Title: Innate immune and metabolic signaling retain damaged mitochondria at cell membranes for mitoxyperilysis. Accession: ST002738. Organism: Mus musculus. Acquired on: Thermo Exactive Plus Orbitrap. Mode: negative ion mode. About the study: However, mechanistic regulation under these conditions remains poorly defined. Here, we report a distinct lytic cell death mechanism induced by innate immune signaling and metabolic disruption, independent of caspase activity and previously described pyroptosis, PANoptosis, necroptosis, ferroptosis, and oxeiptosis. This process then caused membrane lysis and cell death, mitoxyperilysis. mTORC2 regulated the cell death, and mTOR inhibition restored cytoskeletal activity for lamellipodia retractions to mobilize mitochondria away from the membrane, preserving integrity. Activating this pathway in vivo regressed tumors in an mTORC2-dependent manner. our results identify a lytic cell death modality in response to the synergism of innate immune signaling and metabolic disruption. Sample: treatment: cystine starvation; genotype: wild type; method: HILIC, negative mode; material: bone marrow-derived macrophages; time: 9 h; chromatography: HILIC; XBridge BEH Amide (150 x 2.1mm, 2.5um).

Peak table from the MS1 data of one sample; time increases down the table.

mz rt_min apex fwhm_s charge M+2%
790.4314 14.93 1.1e6 23 1 -
800.4166 14.93 8.3e5 18 - -
119.9469 14.93 7.7e5 21 - -
795.4243 14.93 7.6e5 18 - -
853.3842 14.93 4.9e5 14 - -
763.4502 14.93 3.8e5 7 - -
851.3870 14.93 2.9e5 16 - -
827.3988 14.93 2.5e5 16 - -
121.9440 14.93 2.3e5 9 - -
559.5925 14.93 2.2e5 16 - -
858.3763 14.93 2.1e5 16 - -
92.9189 14.93 1.9e5 16 - -
885.3581 14.93 1.8e5 14 - -
884.3598 14.93 1.8e5 16 - -
880.3662 14.93 1.5e5 14 - -
92.9172 14.93 1.3e5 7 - -
293.8227 14.93 1.2e5 7 - -
730.4748 14.93 5.5e4 9 - -
156.8777 14.97 8.8e5 20 - -
823.4045 14.97 5.5e5 16 - -
825.4020 14.97 5.3e5 16 - -
822.4067 14.97 3.3e5 16 - -
865.4059 14.97 2.1e5 14 - -
672.5151 14.97 2.0e5 18 - -
799.4181 14.97 1.7e5 16 - -
881.3644 14.97 1.5e5 14 - -
699.5569 14.97 1.4e5 9 - -
94.9491 14.97 1.3e5 18 - -
94.9005 14.97 1.2e5 9 - -
741.4580 14.97 1.2e5 7 - -
570.5770 14.97 1.1e5 9 - -
92.9148 14.97 1.1e5 9 - -
543.6330 14.97 9.2e4 14 - -
94.9115 14.97 4.5e4 14 - -
96.9871 14.97 3.6e4 11 - -
834.4283 15.01 3.3e5 16 - -
91.6326 15.01 1.6e5 9 - -
665.5435 15.01 9.5e4 9 - -
92.9404 15.01 6.6e4 14 - -
778.4672 15.05 1.6e5 12 - -
568.5797 15.09 4.2e5 18 - -
645.5331 15.09 3.5e5 16 - -
855.3814 15.09 2.2e5 16 - -
531.6111 15.09 1.6e5 9 - -
803.4524 15.09 1.5e5 9 - -
499.6362 15.09 1.1e5 16 - -
683.5007 15.09 1.0e5 16 - -
547.3618 15.09 9.2e4 12 - -
663.5464 15.13 4.0e5 16 - -
836.4270 15.13 3.8e5 14 1 63
687.5344 15.13 3.4e5 16 - -
808.4448 15.13 3.2e5 9 - -
745.4923 15.13 2.9e5 11 - -
805.4501 15.13 2.6e5 14 - -
92.9179 15.13 2.5e5 7 - -
720.5083 15.13 2.3e5 11 - -
653.5210 15.13 2.2e5 18 - -
571.6150 15.13 2.0e5 14 - -
833.4299 15.13 2.0e5 14 - -
541.6365 15.13 1.1e5 16 - -
880.4237 15.13 9.3e4 14 - -
140.8967 15.16 1.1e6 9 - -
661.5493 15.16 1.1e6 16 - -
816.4728 15.16 1.0e6 18 - -
820.4669 15.16 8.5e5 18 - -
760.5120 15.16 8.3e5 9 - -
631.5719 15.16 8.3e5 16 - -
689.5315 15.16 7.6e5 16 - -
691.5285 15.16 6.5e5 14 1 36
658.5538 15.16 6.2e5 16 - -
221.0929 15.16 6.0e5 9 - -
748.4903 15.16 6.0e5 16 - -
688.5332 15.16 5.9e5 16 - -
602.5911 15.16 5.7e5 16 - -
749.4889 15.16 5.7e5 16 - -
822.4639 15.16 5.3e5 18 - -
600.5942 15.16 5.2e5 16 - -
747.4898 15.16 5.2e5 16 - -
601.5928 15.16 4.6e5 16 - -
603.5896 15.16 4.6e5 16 - -
814.4757 15.16 4.3e5 18 - -
515.6524 15.16 4.1e5 7 - -
657.5550 15.16 4.0e5 11 - -
835.4269 15.16 3.3e5 16 - -
265.1190 15.16 3.2e5 13 - -
866.4044 15.16 3.1e5 7 - -
127.8703 15.16 3.0e5 16 - -
572.6143 15.16 2.7e5 16 - -
276.7888 15.16 2.7e5 9 - -
719.5097 15.16 2.7e5 9 - -
777.4689 15.16 2.6e5 16 - -
513.6552 15.16 2.6e5 14 - -
392.7062 15.16 2.3e5 18 - -
573.6123 15.16 1.7e5 16 - -
222.8501 15.16 1.4e5 7 - -
188.8840 15.16 1.1e5 16 - -
276.8324 15.20 1.1e6 7 - -
640.5982 15.20 1.0e6 11 - -
530.6703 15.20 9.6e5 11 - -
704.5490 15.20 8.6e5 11 - -
672.5733 15.20 8.5e5 9 - -
758.5145 15.20 8.0e5 7 - -
646.5895 15.20 7.9e5 9 - -
182.8910 15.20 7.0e5 11 - -
125.8731 15.20 6.8e5 13 - -
674.5714 15.20 6.7e5 7 - -
142.8936 15.20 6.6e5 16 - -
590.6268 15.20 6.4e5 7 - -
206.9356 15.20 5.7e5 16 - -
614.6155 15.20 5.2e5 7 - -
336.7880 15.20 5.1e5 7 - -
615.6135 15.20 5.0e5 7 - -
164.9411 15.20 4.9e5 9 - -
612.6179 15.20 3.8e5 9 - -
338.7854 15.20 2.8e5 7 - -
104.9538 15.24 6.5e5 9 - -
178.9252 15.24 5.4e5 11 - -
256.0591 15.24 4.2e5 13 - -
146.9830 15.24 2.9e5 9 - -
128.0353 15.24 2.9e5 7 - -
333.1069 15.24 2.7e5 7 - -
260.9280 15.27 1.1e6 9 - -
324.9215 15.27 1.0e6 7 - -
372.9371 15.27 7.3e5 16 - -
217.0297 15.27 5.1e5 13 - -
207.9993 15.27 3.4e5 11 - -
189.9710 15.27 3.2e5 9 - -
289.0935 15.27 3.1e5 11 - -
87.0086 15.27 2.5e5 18 - -
134.8661 15.31 1.0e6 18 - -
136.8632 15.31 8.6e5 18 - -
214.0156 15.31 7.0e5 20 - -
171.0276 15.31 6.8e5 22 - -
312.0499 15.31 6.6e5 9 - -
476.0556 15.31 6.6e5 11 - -
394.0530 15.31 6.6e5 13 - -
179.0562 15.31 5.2e5 16 - -
872.9604 15.31 4.9e5 7 - -
676.9813 15.31 4.2e5 18 - -
71.0134 15.31 3.6e5 16 - -
760.9792 15.31 3.2e5 11 - -
212.0905 15.31 3.0e5 14 - -
115.0401 15.31 3.0e5 22 - -
758.9851 15.31 2.8e5 9 - -
640.0639 15.31 2.7e5 14 - -
618.9480 15.31 8.9e4 14 - -
210.9312 15.31 8.7e4 18 - -
378.0218 15.31 8.1e4 11 - -
127.8973 15.35 8.4e5 18 - -
558.0598 15.35 5.0e5 9 - -
815.0004 15.35 4.6e5 20 2 -
82.0031 15.35 3.3e5 9 - -
223.7983 15.35 3.2e5 9 - -
871.9610 15.35 2.9e5 9 - -
132.0125 15.35 2.8e5 9 - -
844.4831 15.35 2.7e5 16 - -
141.0338 15.35 2.6e5 11 - -
722.0676 15.35 2.3e5 11 - -
398.9818 15.35 2.1e5 9 - -
417.0365 15.35 2.0e5 14 - -
65.0836 15.35 1.1e5 36 - -
319.0389 15.35 9.4e4 18 - -
214.8328 15.35 8.4e4 11 - -
157.0869 15.35 7.7e4 18 - -
454.9400 15.39 1.1e6 20 - -
292.1303 15.39 8.6e5 9 - -
326.1335 15.39 5.7e5 9 - -
234.9757 15.39 4.7e5 20 - -
883.9833 15.39 3.6e5 9 - -
620.0247 15.39 3.0e5 14 - -
482.9800 15.39 2.8e5 9 - -
101.0244 15.39 2.6e5 25 - -
113.0245 15.39 2.6e5 13 - -
236.9711 15.39 2.2e5 11 - -
374.1338 15.39 1.9e5 9 - -
283.2640 15.39 1.8e5 14 - -
803.9783 15.39 1.5e5 9 - -
884.4849 15.39 1.5e5 9 - -
460.0240 15.39 8.2e4 18 - -
826.0236 15.42 5.9e5 16 2 -
91.6330 15.42 5.6e5 11 - -
896.0059 15.42 4.3e5 16 2 -
249.9780 15.42 1.9e5 11 - -
744.0195 15.42 1.6e5 14 - -
212.8348 15.42 1.5e5 9 - -
642.9922 15.46 4.8e5 54 - -
249.0914 15.46 4.1e5 14 - -
776.0013 15.46 3.6e5 16 - -
360.1177 15.46 3.2e5 9 - -
456.9370 15.46 3.2e5 18 - -
702.0289 15.46 2.4e5 14 - -
858.0049 15.46 2.3e5 18 - -
331.0944 15.46 2.3e5 11 - -
156.9123 15.46 1.6e5 9 - -
577.5502 15.46 7.2e4 16 - -
545.1309 15.50 1.0e6 9 - -
627.1360 15.50 9.4e5 9 - -
560.9879 15.50 9.4e5 22 - -
351.1149 15.50 7.8e5 11 - -
433.1181 15.50 6.7e5 14 - -
